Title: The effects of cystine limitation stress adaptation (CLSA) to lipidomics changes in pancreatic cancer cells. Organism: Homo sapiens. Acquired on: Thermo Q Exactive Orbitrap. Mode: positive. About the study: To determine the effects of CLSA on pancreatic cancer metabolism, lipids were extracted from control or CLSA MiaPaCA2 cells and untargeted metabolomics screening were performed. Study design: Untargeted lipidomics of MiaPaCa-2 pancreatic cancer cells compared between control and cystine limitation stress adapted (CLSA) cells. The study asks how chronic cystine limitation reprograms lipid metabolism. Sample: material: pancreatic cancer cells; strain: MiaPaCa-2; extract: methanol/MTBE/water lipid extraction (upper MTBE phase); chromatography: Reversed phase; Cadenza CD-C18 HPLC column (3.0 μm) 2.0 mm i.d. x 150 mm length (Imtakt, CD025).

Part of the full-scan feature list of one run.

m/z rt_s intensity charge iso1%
772.6973 1672 4.2e6 - -
931.7966 1672 3.8e6 - -
1000.8309 1672 2.3e6 - -
363.2531 1674 2.3e6 - -
1020.8952 1676 4.3e6 - -
958.8222 1678 5.1e6 1 59
880.7766 1678 3.1e6 - -
204.1232 1678 7.6e5 - -
277.1799 1678 7.0e5 - -
932.8084 1680 3.2e6 - -
1002.8464 1680 2.3e6 - -
1022.9051 1680 1.7e6 - -
938.8169 1683 5.8e6 1 61
961.8909 1683 4.6e6 - -
906.7914 1683 2.2e6 - -
664.6027 1687 3.8e6 - -
856.7752 1692 2.2e6 - -
960.8378 1696 5.7e6 - -
800.7274 1696 5.5e6 - -
996.8938 1696 5.5e6 - -
982.8791 1696 3.9e6 - -
934.8226 1696 3.1e6 - -
194.1540 1696 8.7e5 - -
1036.9270 1698 4.4e6 - -
156.1383 1698 9.2e5 - -
940.8326 1701 5.0e6 - -
1012.9224 1703 4.7e6 1 98
999.9140 1703 2.7e6 - -
936.8391 1703 2.3e6 - -
640.6028 1707 3.9e6 - -
1264.1759 1709 4.0e6 - -
981.8670 1709 2.8e6 - -
980.8634 1714 3.9e6 - -
859.7945 1714 3.5e6 - -
392.2880 1717 7.0e5 - -
1038.9413 1718 2.0e6 - -
902.8559 1718 1.2e6 - -
840.7924 1719 4.4e6 - -
878.8526 1719 4.3e6 1 68
944.9010 1719 3.8e6 1 54
1012.9265 1719 3.6e6 1 68
942.8474 1721 4.0e6 - -
876.8382 1721 3.8e6 1 49
996.9326 1721 3.2e6 1 93
1040.9578 1724 4.0e6 - -
970.9163 1724 2.3e6 - -
964.8697 1724 1.8e6 - -
241.2638 1724 6.3e5 - -
848.8066 1726 5.0e6 1 45
1022.9471 1726 1.7e6 - -
874.8218 1726 1.6e6 1 72
970.8785 1731 1.8e6 - -
290.1598 1731 6.1e5 - -
724.6969 1733 4.5e6 1 56
932.9007 1735 4.6e6 1 80
1363.2908 1735 1.8e6 - -
904.8705 1737 3.3e6 1 58
1351.2958 1739 4.9e6 - -
1309.2454 1739 4.7e6 1 65
712.6964 1739 4.4e6 - -
698.6807 1739 2.7e6 1 57
1324.2662 1739 2.1e6 - -
1026.9396 1739 1.6e6 - -
1000.9243 1742 4.2e6 1 70
1068.9886 1742 3.6e6 1 72
972.9325 1742 2.6e6 - -
966.8843 1742 1.9e6 - -
903.8543 1742 1.6e6 - -
1096.0076 1742 1.2e6 - -
992.8998 1742 1.1e6 - -
1024.9636 1742 1.0e6 - -
1080.9874 1742 6.0e5 - -
1348.2670 1745 3.0e6 - -
998.9524 1745 3.0e6 - -
740.7267 1745 1.9e6 1 46
1333.2499 1745 1.3e6 - -
1034.9099 1745 1.2e6 - -
793.7638 1745 1.1e6 - -
656.6343 1745 9.8e5 - -
322.1861 1747 7.3e5 - -
1036.9253 1750 2.8e6 1 96
999.9080 1750 2.4e6 - -
1095.0030 1750 1.4e6 - -
364.2330 1750 8.5e5 - -
825.7741 1750 6.8e5 - -
932.9021 1752 3.2e6 1 70
942.8843 1752 3.2e6 1 67
1001.9683 1752 3.1e6 - -
1000.9636 1752 2.8e6 - -
1026.9807 1752 1.5e6 - -
420.3321 1752 1.0e6 - -
1097.0200 1755 5.5e6 1 78
937.8966 1755 4.9e6 - -
824.8063 1755 3.4e6 1 63
1083.0049 1755 2.4e6 1 83
1054.9709 1755 2.0e6 1 81
185.2012 1755 1.2e6 - -
420.2592 1755 1.0e6 - -
766.7431 1757 4.8e6 1 45
858.8059 1757 4.1e6 - -
